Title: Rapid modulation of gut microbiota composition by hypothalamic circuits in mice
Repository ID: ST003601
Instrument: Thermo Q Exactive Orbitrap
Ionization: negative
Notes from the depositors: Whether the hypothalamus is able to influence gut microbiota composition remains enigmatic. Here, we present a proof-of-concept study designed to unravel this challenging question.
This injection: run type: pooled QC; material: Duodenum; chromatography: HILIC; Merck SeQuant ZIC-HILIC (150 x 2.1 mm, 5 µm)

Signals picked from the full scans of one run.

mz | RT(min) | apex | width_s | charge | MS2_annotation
130.063 | 11.30 | 4.4e7 | 13 | - |
88.041 | 11.30 | 9.8e6 | 10 | - |
245.043 | 11.30 | 6.0e6 | 13 | - | C6H14O8P-
176.069 | 11.30 | 1.2e6 | 13 | - |
198.050 | 11.30 | 9.9e5 | 13 | - |
110.987 | 11.41 | 1.7e6 | 16 | - |
159.079 | 11.41 | 1.4e6 | 13 | 1 |
218.964 | 11.41 | 6.1e5 | 13 | - |
61.988 | 11.46 | 4.1e6 | 19 | - |
146.967 | 11.46 | 2.4e6 | 10 | - |
108.014 | 11.46 | 1.1e6 | 13 | - |
146.047 | 11.51 | 4.6e7 | 10 | 1 |
245.984 | 11.51 | 1.3e6 | 19 | - |
152.061 | 11.51 | 1.1e6 | 10 | - |
214.034 | 11.51 | 9.9e5 | 16 | - |
91.004 | 11.57 | 2.1e8 | 58 | 1 |
133.015 | 11.57 | 2.3e7 | 13 | 1 |
306.077 | 11.62 | 2.2e7 | 13 | 1 |
89.025 | 11.62 | 2.2e6 | 13 | - |
328.058 | 11.62 | 1.3e6 | 16 | - |
225.062 | 11.68 | 2.2e6 | 13 | 1 |
387.114 | 11.68 | 1.3e6 | 13 | - | C13H23O13-
91.001 | 11.73 | 1.5e6 | 51 | - |
112.987 | 11.78 | 1.6e8 | 16 | 1 |
180.974 | 11.78 | 3.1e7 | 13 | 1 |
248.961 | 11.78 | 2.9e7 | 13 | 1 |
316.948 | 11.78 | 1.7e7 | 13 | 1 |
384.935 | 11.78 | 9.1e6 | 13 | 1 |
452.922 | 11.78 | 5.6e6 | 13 | 1 |
520.909 | 11.78 | 3.1e6 | 13 | - |
588.897 | 11.78 | 2.1e6 | 13 | 1 |
656.886 | 11.78 | 1.1e6 | 13 | - |
724.874 | 11.78 | 6.8e5 | 13 | - |
145.063 | 11.84 | 3.5e6 | 13 | 1 |
213.050 | 11.84 | 1.2e6 | 10 | - |
91.002 | 11.89 | 1.8e6 | 61 | - |
129.977 | 11.94 | 7.1e5 | 23 | - |
91.004 | 12.00 | 2.2e8 | 32 | - |
131.047 | 12.05 | 5.3e6 | 13 | 1 |
104.036 | 12.05 | 4.7e6 | 13 | - |
189.014 | 12.05 | 1.1e6 | 10 | - |
172.024 | 12.05 | 1.1e6 | 13 | - |
231.018 | 12.11 | 2.7e6 | 13 | - |
132.031 | 12.11 | 1.7e6 | 10 | 1 |
195.052 | 12.11 | 8.5e5 | 16 | 1 |
89.025 | 12.16 | 2.4e6 | 84 | - |
140.987 | 12.21 | 6.9e5 | 155 | - |
218.964 | 12.21 | 6.5e5 | 42 | - |
61.988 | 12.27 | 5.3e6 | 32 | - |
91.004 | 12.48 | 2.3e8 | 26 | - |
146.967 | 12.48 | 5.3e6 | 39 | - |
174.089 | 12.59 | 3.4e6 | 13 | - |
131.084 | 12.59 | 6.8e5 | 10 | - |
214.049 | 12.75 | 1.4e7 | 13 | 1 |
282.036 | 12.75 | 8.4e5 | 13 | - |
91.004 | 12.81 | 2.1e8 | 42 | 1 |
261.028 | 12.86 | 9.2e5 | 13 | - |
242.052 | 12.86 | 6.9e5 | 13 | - |
61.988 | 12.91 | 6.6e6 | 52 | - |
235.954 | 13.07 | 1.6e6 | 42 | - |
129.977 | 13.07 | 6.5e5 | 35 | - |
132.869 | 13.07 | 6.0e5 | 65 | - |
61.988 | 13.18 | 6.8e6 | 29 | - |
92.008 | 13.23 | 4.9e6 | 48 | - |
195.052 | 13.40 | 8.5e5 | 32 | 1 |
302.101 | 13.50 | 2.4e7 | 13 | 1 | C9H21NO8P-
242.080 | 13.50 | 2.0e6 | 13 | - | C7H17NO6P-
91.001 | 13.50 | 1.6e6 | 48 | - |
559.205 | 13.50 | 9.5e5 | 13 | - |
133.016 | 13.56 | 8.5e6 | 45 | 1 |
112.053 | 13.61 | 1.5e6 | 145 | - |
91.004 | 13.72 | 2.2e8 | 29 | - |
160.843 | 13.82 | 1.1e6 | 58 | - |
162.840 | 13.82 | 1.0e6 | 58 | - |
117.021 | 13.82 | 8.5e5 | 26 | 1 |
89.025 | 13.93 | 2.3e6 | 80 | - |
91.004 | 13.98 | 2.1e8 | 19 | 1 |
61.988 | 14.25 | 7.3e6 | 80 | - |
129.977 | 14.36 | 6.9e5 | 64 | - |
146.967 | 14.41 | 5.8e6 | 61 | - |
235.954 | 14.41 | 1.4e6 | 61 | - |
132.869 | 14.41 | 6.3e5 | 80 | - |
91.001 | 14.52 | 1.5e6 | 55 | - |
187.862 | 14.52 | 8.2e5 | 55 | 1 |
91.000 | 14.52 | 6.0e5 | 29 | - |
91.004 | 14.57 | 2.3e8 | 45 | 1 |
91.002 | 14.68 | 1.7e6 | 39 | - |
133.015 | 14.73 | 8.0e6 | 39 | 1 |
228.065 | 14.73 | 6.6e6 | 23 | 1 |
168.044 | 14.73 | 9.7e5 | 19 | 1 |
96.961 | 15.11 | 1.8e6 | 19 | - |
231.932 | 15.11 | 1.3e6 | 71 | - |
91.004 | 15.22 | 2.2e8 | 48 | - |
61.988 | 15.22 | 7.4e6 | 19 | - |
91.004 | 15.32 | 2.1e8 | 13 | - |
160.843 | 15.38 | 1.1e6 | 64 | - |
61.988 | 15.54 | 7.2e6 | 19 | - |
91.004 | 15.64 | 2.2e8 | 19 | - |
91.001 | 15.70 | 1.4e6 | 19 | - |
187.862 | 15.80 | 1.7e6 | 64 | 1 |
